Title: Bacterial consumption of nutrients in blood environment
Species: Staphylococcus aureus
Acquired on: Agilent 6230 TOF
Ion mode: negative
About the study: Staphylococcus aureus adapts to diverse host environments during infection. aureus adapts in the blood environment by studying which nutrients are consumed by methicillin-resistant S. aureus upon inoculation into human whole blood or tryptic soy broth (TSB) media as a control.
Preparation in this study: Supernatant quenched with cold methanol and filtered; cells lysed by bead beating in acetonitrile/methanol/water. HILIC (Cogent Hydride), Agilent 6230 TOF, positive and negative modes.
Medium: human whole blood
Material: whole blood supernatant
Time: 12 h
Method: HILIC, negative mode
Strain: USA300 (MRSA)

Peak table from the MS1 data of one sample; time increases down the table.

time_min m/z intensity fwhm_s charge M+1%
19.55 486.868 7.9e3 72 - -
19.55 358.902 6.3e3 9 - -
19.55 89.024 6.1e3 23 - -
19.57 90.133 1.4e4 19 - -
19.58 240.930 1.0e4 9 - -
19.58 294.896 8.4e3 46 - -
19.60 1038.001 8.9e3 34 - -
19.60 116.954 7.4e3 27 - -
19.61 444.880 7.3e3 8 - -
19.61 195.939 7.2e3 22 - -
19.63 209.955 1.9e4 17 - -
19.63 322.922 7.3e3 40 - -
19.63 534.851 6.5e3 14 - -
19.63 524.827 6.3e3 44 - -
19.65 276.924 7.3e3 37 - -
19.65 532.836 6.7e3 28 - -
19.65 217.019 5.9e3 5 - -
19.66 352.915 8.6e3 8 - -
19.66 524.834 6.1e3 13 - -
19.68 234.918 9.7e3 71 - -
19.70 196.943 1.1e4 11 - -
19.70 474.882 8.2e3 62 - -
19.70 338.901 6.7e3 10 - -
19.71 422.861 6.0e3 28 - -
19.73 456.882 7.5e3 40 - -
19.73 360.890 6.4e3 19 - -
19.75 534.858 6.3e3 26 - -
19.75 1023.579 6.0e3 7 - -
19.76 216.934 1.5e4 513 - -
19.76 318.933 9.7e3 38 - -
19.78 312.909 7.1e3 13 - -
19.78 190.933 6.6e3 8 - -
19.80 211.959 1.0e4 35 - -
19.80 414.888 8.9e3 172 - -
19.81 468.868 6.3e3 31 - -
19.83 198.964 8.9e3 79 - -
19.83 205.960 8.3e3 80 - -
19.83 470.873 7.6e3 7 - -
19.83 484.872 7.5e3 89 - -
19.83 500.854 7.2e3 57 - -
19.83 222.946 6.9e3 26 - -
19.83 524.832 6.7e3 5 - -
19.85 462.847 7.0e3 89 - -
19.86 436.876 7.6e3 114 - -
19.86 291.000 6.9e3 9 - -
19.86 276.928 6.8e3 20 - -
19.90 518.829 5.9e3 32 - -
19.90 344.910 5.8e3 42 - -
19.93 446.876 7.0e3 33 - -
19.93 443.900 6.1e3 38 - -
19.95 212.959 1.5e4 31 - -
19.95 90.133 1.3e4 5 - -
19.95 354.922 9.9e3 71 - -
19.95 505.873 5.9e3 12 - -
19.96 335.933 7.4e3 6 - -
19.96 290.998 6.9e3 86 - -
19.96 524.824 6.4e3 23 - -
19.98 362.933 8.7e3 11 - -
19.98 306.928 7.3e3 11 - -
19.98 217.018 6.2e3 17 - -
20.00 396.911 8.6e3 129 - -
20.00 252.934 7.4e3 29 - -
20.00 358.907 6.3e3 17 - -
20.00 336.922 6.1e3 12 - -
20.01 352.915 7.7e3 14 - -
20.01 205.962 7.3e3 11 - -
20.05 211.961 1.1e4 6 - -
20.05 175.967 7.2e3 27 - -
20.05 544.836 5.8e3 20 - -
20.06 155.005 2.7e4 40 - -
20.06 212.955 1.3e4 21 - -
20.06 250.962 1.1e4 81 - -
20.06 424.887 7.4e3 170 - -
20.08 360.886 7.7e3 9 - -
20.08 206.958 7.5e3 31 - -
20.08 335.929 7.3e3 44 - -
20.08 446.876 6.1e3 6 - -
20.11 209.969 1.9e4 7 - -
20.11 128.973 1.5e4 67 - -
20.11 196.945 1.2e4 47 - -
20.11 175.963 7.3e3 10 - -
20.13 209.933 1.9e4 7 - -
20.13 281.005 1.2e4 186 - -
20.13 258.923 8.9e3 48 - -
20.15 116.955 6.5e3 18 - -
20.16 506.871 8.7e3 79 - -
20.16 444.888 8.5e3 38 - -
20.16 294.947 8.5e3 39 - -
20.16 205.960 8.2e3 109 - -
20.16 534.854 6.8e3 20 - -
20.16 214.025 6.6e3 213 - -
20.18 489.887 8.2e3 17 - -
20.21 111.864 1.1e4 10 - -
20.21 284.943 8.4e3 28 - -
20.23 284.947 7.6e3 18 - -
20.23 338.901 6.3e3 65 - -
20.25 1038.007 9.5e3 8 - -
20.25 466.871 8.1e3 63 - -
20.26 362.885 1.6e4 23 - -
20.26 454.861 7.1e3 44 - -
20.26 268.972 6.3e3 5 - -
20.26 502.845 5.9e3 33 - -
20.28 195.938 9.0e3 16 - -
20.28 522.832 8.4e3 51 - -
20.31 209.956 1.9e4 30 - -
20.33 90.137 1.4e4 9 - -
20.33 1021.637 1.1e4 7 - -
20.33 318.932 1.0e4 113 - -
20.33 294.898 8.5e3 27 - -
20.33 352.915 8.0e3 16 - -
20.33 360.888 6.5e3 6 - -
20.33 505.881 6.1e3 32 - -
20.35 211.958 1.0e4 15 - -
20.35 498.839 6.3e3 19 - -
20.35 448.857 6.1e3 14 - -
20.36 290.933 1.1e4 32 - -
20.40 217.016 5.8e3 43 - -
20.41 336.917 5.9e3 7 - -
20.43 212.958 1.4e4 33 - -
20.43 250.962 1.1e4 18 - -
20.43 522.831 8.1e3 33 - -
20.43 252.929 6.0e3 14 - -
20.45 116.956 7.5e3 32 - -
20.45 454.857 6.7e3 8 - -
20.45 231.955 6.1e3 48 - -
20.48 211.956 9.3e3 10 - -
20.48 175.965 7.1e3 57 - -
20.48 236.952 6.1e3 9 - -
20.48 482.852 6.0e3 24 - -
20.50 1021.621 1.2e4 9 - -
20.50 544.836 6.4e3 23 - -
20.50 468.868 6.2e3 25 - -
20.51 490.878 9.9e3 114 - -
20.51 470.870 7.8e3 161 - -
20.51 360.892 7.0e3 27 - -
20.53 209.933 1.9e4 14 - -
20.53 352.919 8.5e3 9 - -
20.53 532.834 7.4e3 50 - -
20.55 336.923 6.6e3 25 - -
20.55 582.847 6.4e3 5 - -
20.56 454.862 8.1e3 18 - -
20.56 143.984 6.0e3 168 - -
20.58 294.946 7.2e3 36 - -
20.58 500.853 6.9e3 49 - -
20.60 209.969 1.7e4 14 - -
20.60 474.881 8.5e3 39 - -
20.60 456.877 7.6e3 58 - -
20.61 234.918 8.1e3 35 - -
20.61 462.851 7.7e3 32 - -
20.61 436.876 7.4e3 6 - -
20.65 155.005 2.9e4 53 - -
20.65 448.861 6.3e3 73 - -
20.65 434.869 6.0e3 113 - -
20.66 1038.001 9.5e3 22 - -
20.66 432.869 7.9e3 368 - -
20.66 284.946 7.8e3 12 - -
20.68 312.906 9.4e3 120 - -
20.68 444.887 7.9e3 25 - -
20.68 190.934 6.0e3 8 - -
20.70 443.899 6.3e3 38 - -
20.70 358.903 6.2e3 14 - -
20.71 250.960 9.2e3 10 - -
20.71 466.873 7.6e3 19 - -
20.71 268.973 6.0e3 7 - -
20.73 145.046 5.8e3 23 - -
20.75 1021.627 1.2e4 8 - -
20.75 454.856 7.2e3 8 - -
20.75 252.931 6.7e3 11 - -
20.76 294.901 8.9e3 8 - -
20.76 534.859 6.3e3 12 - -
20.78 362.888 1.6e4 17 - -
20.78 446.876 7.5e3 44 - -
20.78 236.949 7.0e3 31 - -
20.80 198.964 8.9e3 80 - -
20.80 116.953 6.6e3 24 - -
20.81 489.888 9.4e3 96 - -
20.83 500.858 6.4e3 23 - -
20.85 460.862 7.0e3 9 - -
20.86 582.845 7.1e3 31 - -
20.86 336.925 6.2e3 9 - -
20.88 312.905 8.7e3 19 - -
20.88 217.020 6.1e3 59 - -
20.90 195.935 7.6e3 4 - -
20.91 196.945 1.3e4 45 - -
20.93 212.954 1.3e4 8 - -
20.93 498.838 6.7e3 20 - -
20.95 258.925 8.3e3 9 - -
20.95 322.922 8.0e3 149 - -
20.96 454.863 7.4e3 27 - -
20.96 446.868 6.3e3 8 - -
20.98 532.830 7.6e3 27 - -
21.01 258.921 7.7e3 8 - -
21.01 582.832 7.1e3 10 - -
21.03 240.933 1.1e4 28 - -
21.03 460.868 6.8e3 20 - -
21.05 335.929 7.9e3 13 - -
21.05 1035.788 5.8e3 12 - -
21.06 294.897 9.0e3 44 - -
21.06 195.940 7.7e3 11 - -
21.06 268.969 6.1e3 16 - -
21.06 214.023 5.8e3 9 - -
21.08 250.961 1.0e4 138 - -
21.10 276.923 8.0e3 75 - -
21.10 534.857 6.5e3 16 - -
21.10 462.851 6.2e3 15 - -
21.10 476.855 5.9e3 51 - -
21.11 289.940 9.5e3 48 - -
21.11 424.885 7.3e3 11 - -
21.13 175.966 7.5e3 48 - -
21.13 284.945 6.8e3 7 - -
21.13 338.905 5.8e3 11 - -
21.15 505.881 7.5e3 28 - -
21.15 290.999 6.2e3 40 - -
21.16 466.868 6.6e3 11 - -
21.18 258.919 7.4e3 9 - -
21.18 195.935 7.3e3 6 - -
21.20 116.951 6.7e3 16 - -
21.20 190.936 5.8e3 7 - -
21.21 282.939 1.5e4 440 - -
21.21 336.927 6.6e3 12 - -
21.21 276.927 6.3e3 9 - -
21.23 222.948 6.7e3 31 - -
21.25 160.973 9.8e3 305 - -
21.28 258.923 6.9e3 8 - -
21.30 157.006 8.9e3 289 - -
21.30 466.875 7.5e3 19 - -
21.30 582.846 7.5e3 29 - -
21.30 422.865 5.9e3 12 - -
21.31 484.867 6.7e3 13 - -
21.31 434.870 6.1e3 65 - -
21.31 336.917 5.9e3 6 - -
21.33 209.933 2.0e4 16 - -
21.33 209.969 1.8e4 16 - -
21.33 352.916 8.9e3 67 - -
21.33 500.853 7.4e3 16 - -
21.33 528.840 6.9e3 53 - -
21.33 544.836 6.1e3 37 - -
21.33 590.806 5.8e3 82 - -
21.35 258.928 6.6e3 9 - -
21.35 315.925 6.1e3 30 - -
21.36 338.904 6.5e3 13 - -
21.36 524.827 6.4e3 72 - -
21.36 222.952 6.3e3 41 - -
21.40 155.008 2.7e4 8 - -
21.40 190.933 6.0e3 6 - -
21.41 290.935 1.1e4 114 - -
21.41 464.846 7.2e3 111 - -
21.43 90.133 1.5e4 24 - -
21.45 276.923 8.3e3 35 - -
21.45 258.923 8.0e3 13 - -
21.46 196.942 1.3e4 16 - -
21.46 211.954 1.0e4 7 - -
21.46 484.874 7.7e3 50 - -
21.46 582.837 6.4e3 10 - -
21.48 212.956 1.4e4 17 - -
21.48 354.926 8.3e3 8 - -
21.48 473.894 5.8e3 22 - -
21.50 289.943 1.0e4 14 - -
21.51 338.898 6.7e3 13 - -
21.53 460.866 8.8e3 66 - -
21.53 234.921 7.2e3 11 - -
21.56 1038.007 1.1e4 49 - -
21.56 1022.523 9.2e3 14 - -
21.56 474.882 8.2e3 31 - -
21.56 284.941 7.8e3 15 - -
21.56 534.850 6.3e3 8 - -
21.58 360.892 6.4e3 24 - -
21.60 236.947 7.1e3 15 - -
21.60 344.913 5.8e3 22 - -
21.61 155.008 2.5e4 9 - -
21.61 396.910 7.9e3 58 - -
21.61 544.834 6.6e3 54 - -
21.61 195.936 6.6e3 19 - -
21.61 484.866 6.1e3 8 - -
21.63 318.935 9.0e3 10 - -
21.63 258.922 7.7e3 30 - -
21.65 155.005 2.8e4 42 - -
21.65 422.862 5.9e3 12 - -
21.65 335.927 5.8e3 9 - -
21.66 524.827 6.9e3 52 - -
21.68 312.906 8.4e3 38 - -
21.68 456.877 7.6e3 27 - -
21.68 116.955 7.6e3 93 - -
21.68 294.948 7.4e3 21 - -
21.70 281.005 1.2e4 128 - -
21.70 424.886 6.4e3 15 - -
21.71 212.953 1.2e4 12 - -
21.71 354.921 9.6e3 52 - -
21.73 290.996 6.6e3 12 - -
21.75 90.136 1.5e4 6 - -
21.75 360.887 7.9e3 52 - -
21.76 209.933 1.8e4 14 - -
21.76 221.956 8.8e3 428 - -
21.76 231.955 6.2e3 121 - -
21.76 360.892 6.1e3 15 - -
21.78 262.928 1.1e4 8 - -
21.78 474.878 7.6e3 6 - -
21.80 362.885 1.8e4 51 - -
21.80 308.924 9.7e3 188 - -
21.80 486.869 8.9e3 114 - -
21.80 352.915 8.6e3 26 - -
21.81 196.944 1.3e4 36 - -
21.81 436.878 7.6e3 83 - -
21.81 374.905 7.3e3 24 - -
21.81 446.870 7.0e3 18 - -
21.81 268.970 6.3e3 13 - -
21.81 473.888 5.8e3 15 - -
21.85 582.840 7.0e3 19 - -
21.85 217.018 5.8e3 47 - -
21.86 514.839 6.1e3 12 - -
21.90 90.133 1.4e4 9 - -
21.90 289.939 9.2e3 28 - -
21.90 522.831 8.1e3 55 - -
21.91 209.969 1.8e4 14 - -
21.91 212.956 1.4e4 12 - -
21.91 474.886 7.9e3 5 - -
21.91 500.847 7.0e3 16 - -
21.91 290.997 6.6e3 21 - -
21.91 336.923 6.0e3 17 - -
21.91 534.852 5.9e3 33 - -
21.93 318.935 8.5e3 7 - -
21.93 338.899 7.4e3 19 - -
21.93 466.869 6.9e3 29 - -
21.93 116.954 6.7e3 7 - -
21.95 240.932 1.2e4 121 - -
21.95 211.961 9.5e3 7 - -
21.95 456.882 7.2e3 18 - -
21.96 90.136 1.4e4 8 - -
21.96 294.896 7.4e3 11 - -
21.96 252.935 6.9e3 8 - -
21.96 482.858 6.3e3 10 - -
21.98 358.902 5.9e3 25 - -
22.01 368.899 1.3e4 163 - -
22.03 351.928 1.0e4 437 - -
22.03 195.936 7.6e3 17 - -
22.03 294.946 7.3e3 12 - -
22.03 299.934 5.9e3 55 - -
22.05 216.936 1.1e4 6 - -
22.05 338.903 7.0e3 9 - -
22.06 532.834 7.5e3 49 - -
22.08 212.959 1.4e4 18 - -
22.08 530.831 7.3e3 21 - -
22.08 424.890 6.5e3 17 - -
22.10 490.878 1.0e4 80 - -
22.10 312.906 8.0e3 41 - -
22.10 422.858 7.6e3 25 - -
22.10 446.876 7.5e3 52 - -
22.10 206.958 7.3e3 21 - -
22.10 452.856 6.9e3 12 - -
22.10 544.832 6.9e3 35 - -
22.11 506.868 9.4e3 170 - -
22.13 234.918 9.8e3 142 - -
22.15 198.964 8.4e3 86 - -
22.16 284.946 8.7e3 17 - -
22.16 236.948 7.3e3 15 - -
22.16 91.623 6.5e3 6 - -
22.16 508.852 6.1e3 9 - -
22.18 90.130 1.4e4 16 - -
22.18 489.888 9.1e3 42 - -
22.20 196.941 1.2e4 6 - -
22.20 452.861 6.7e3 11 - -
22.20 590.803 6.3e3 38 - -
22.21 1038.002 9.5e3 30 - -
22.21 460.869 7.0e3 7 - -
22.21 530.826 6.7e3 20 - -
22.23 155.005 2.6e4 10 - -
22.23 209.955 1.9e4 17 - -
22.23 175.963 7.0e3 8 - -
22.23 482.859 6.4e3 14 - -
22.25 90.138 1.4e4 6 - -
22.25 456.886 6.7e3 4 - -
22.26 128.975 1.4e4 165 - -
22.26 474.882 8.1e3 38 - -
22.26 335.929 7.9e3 76 - -
22.26 190.936 6.0e3 17 - -
22.28 352.920 8.9e3 12 - -
22.28 358.902 5.9e3 28 - -
22.30 258.922 8.9e3 25 - -
22.30 582.836 6.7e3 14 - -
22.30 518.832 5.8e3 22 - -
22.31 276.925 7.9e3 13 - -
22.31 470.868 7.4e3 11 - -
22.31 236.950 7.4e3 8 - -
22.31 424.884 6.0e3 6 - -
22.35 211.956 9.7e3 6 - -
22.35 291.000 6.9e3 35 - -
22.35 456.877 6.9e3 13 - -
22.35 206.962 6.6e3 11 - -
22.36 209.933 2.1e4 8 - -
22.36 196.945 1.1e4 24 - -
22.36 252.931 7.1e3 15 - -
22.36 500.854 7.1e3 20 - -
22.36 534.861 6.3e3 19 - -
22.38 290.932 9.5e3 10 - -
22.38 175.966 6.9e3 11 - -
22.38 582.847 6.9e3 13 - -
22.40 440.878 9.6e3 306 - -
22.40 505.880 6.9e3 108 - -
22.41 468.870 6.8e3 19 - -
22.43 312.904 9.8e3 20 - -
